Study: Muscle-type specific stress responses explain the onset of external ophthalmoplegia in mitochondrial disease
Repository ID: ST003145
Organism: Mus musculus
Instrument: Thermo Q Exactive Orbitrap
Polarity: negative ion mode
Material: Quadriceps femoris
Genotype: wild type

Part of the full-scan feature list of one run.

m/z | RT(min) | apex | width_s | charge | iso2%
445.053 | 11.49 | 4.8e5 | 7 | - | -
390.901 | 11.51 | 8.4e6 | 19 | - | -
115.004 | 11.51 | 4.9e6 | 4 | - | -
488.877 | 11.51 | 3.6e6 | 17 | - | -
196.951 | 11.51 | 1.4e6 | 19 | - | -
699.119 | 11.51 | 5.8e5 | 11 | - | -
684.835 | 11.51 | 4.1e5 | 5 | - | -
586.855 | 11.53 | 1.4e6 | 12 | - | -
158.925 | 11.53 | 9.2e5 | 15 | - | -
227.202 | 11.53 | 3.9e5 | 19 | - | -
294.928 | 11.55 | 7.5e5 | 20 | - | -
75.009 | 11.55 | 3.9e5 | 28 | - | -
230.991 | 11.58 | 4.3e6 | 10 | - | -
133.010 | 11.58 | 3.0e6 | 6 | - | -
133.020 | 11.58 | 2.6e6 | 7 | - | -
133.055 | 11.58 | 1.9e6 | 10 | - | -
275.022 | 11.58 | 1.1e6 | 8 | - | -
72.993 | 11.58 | 9.7e5 | 10 | - | -
133.022 | 11.58 | 7.0e5 | 7 | - | -
96.966 | 11.58 | 4.4e5 | 23 | - | -
585.168 | 11.58 | 4.1e5 | 8 | - | -
392.905 | 11.58 | 3.2e5 | 7 | - | -
135.019 | 11.61 | 3.4e6 | 11 | - | -
133.019 | 11.61 | 2.4e6 | 10 | - | -
133.009 | 11.61 | 2.2e6 | 7 | - | -
132.973 | 11.61 | 1.8e6 | 8 | - | -
194.874 | 11.61 | 3.3e5 | 20 | - | -
259.022 | 11.64 | 1.3e6 | 10 | - | -
87.009 | 11.64 | 7.2e5 | 12 | - | -
212.981 | 11.64 | 5.0e5 | 6 | - | -
71.014 | 11.66 | 6.4e6 | 11 | - | -
168.991 | 11.66 | 1.2e6 | 10 | - | -
103.041 | 11.66 | 4.6e5 | 35 | - | -
96.945 | 11.70 | 6.4e5 | 27 | - | -
129.056 | 11.70 | 4.5e5 | 19 | - | -
179.056 | 11.72 | 3.3e6 | 10 | - | -
59.985 | 11.76 | 4.9e5 | 53 | - | -
61.006 | 11.78 | 8.1e6 | 7 | - | -
60.980 | 11.78 | 7.8e6 | 6 | - | -
96.996 | 11.78 | 5.1e5 | 17 | - | -
174.947 | 11.78 | 3.5e5 | 21 | - | -
60.022 | 11.78 | 3.3e5 | 19 | - | -
61.006 | 11.80 | 4.5e6 | 10 | - | -
96.973 | 11.80 | 7.9e5 | 7 | - | -
59.025 | 11.80 | 5.8e5 | 67 | - | -
135.030 | 11.82 | 4.0e6 | 15 | - | -
60.981 | 11.82 | 2.0e6 | 5 | - | -
304.992 | 11.84 | 5.1e5 | 10 | - | -
61.006 | 11.86 | 8.7e6 | 7 | - | -
60.991 | 11.86 | 6.4e6 | 11 | - | -
207.015 | 11.86 | 2.4e6 | 14 | - | -
61.007 | 11.86 | 1.9e6 | 5 | - | -
91.022 | 11.86 | 4.5e5 | 70 | - | -
124.007 | 11.88 | 1.6e6 | 8 | - | -
180.522 | 11.88 | 8.0e5 | 13 | - | -
256.236 | 11.90 | 4.3e5 | 29 | - | -
362.051 | 11.92 | 5.4e6 | 11 | 1 | -
460.028 | 11.92 | 1.2e6 | 10 | - | -
301.081 | 11.92 | 4.7e5 | 6 | - | -
203.104 | 11.94 | 1.3e6 | 11 | - | -
59.014 | 11.96 | 2.6e6 | 5 | - | -
80.965 | 11.96 | 4.1e5 | 17 | - | -
103.041 | 12.00 | 4.4e5 | 32 | - | -
357.000 | 12.02 | 6.9e5 | 8 | - | -
259.022 | 12.04 | 2.3e6 | 9 | - | -
390.979 | 12.10 | 5.3e5 | 7 | - | -
166.054 | 12.10 | 3.9e5 | 32 | - | -
303.084 | 12.12 | 4.3e6 | 9 | 1 | -
401.061 | 12.12 | 2.0e6 | 8 | - | -
151.038 | 12.12 | 7.3e5 | 7 | - | -
285.073 | 12.14 | 6.9e5 | 9 | - | -
60.981 | 12.16 | 3.7e6 | 9 | - | -
89.047 | 12.16 | 3.8e5 | 134 | - | -
611.147 | 12.20 | 1.3e6 | 9 | 1 | -
101.025 | 12.22 | 3.4e5 | 31 | - | -
59.014 | 12.24 | 2.8e6 | 18 | - | -
305.069 | 12.24 | 6.1e5 | 11 | - | -
89.028 | 12.24 | 3.7e5 | 6 | - | -
229.012 | 12.24 | 2.2e5 | 6 | - | -
61.006 | 12.36 | 8.0e6 | 6 | - | -
165.041 | 12.36 | 4.8e5 | 26 | - | -
85.030 | 12.36 | 2.1e5 | 11 | - | -
168.981 | 12.38 | 4.6e5 | 8 | - | -
101.061 | 12.38 | 3.2e5 | 17 | - | -
209.030 | 12.40 | 1.1e6 | 26 | - | -
390.900 | 12.40 | 3.8e5 | 7 | - | -
60.021 | 12.42 | 3.6e5 | 27 | - | -
59.014 | 12.44 | 2.7e6 | 7 | - | -
74.025 | 12.44 | 3.5e5 | 6 | - | -
184.986 | 12.44 | 3.0e5 | 24 | - | -
114.056 | 12.54 | 2.6e5 | 11 | - | -
89.024 | 12.60 | 1.3e6 | 8 | - | -
61.031 | 12.60 | 5.6e5 | 30 | - | -
74.025 | 12.60 | 2.9e5 | 8 | - | -
336.016 | 12.65 | 8.6e6 | 11 | 1 | 5
101.025 | 12.65 | 3.2e5 | 37 | - | -
167.504 | 12.67 | 1.7e6 | 11 | - | -
124.007 | 12.69 | 2.8e5 | 9 | - | -
143.108 | 12.71 | 3.2e5 | 29 | - | -
194.937 | 12.73 | 9.2e5 | 17 | - | -
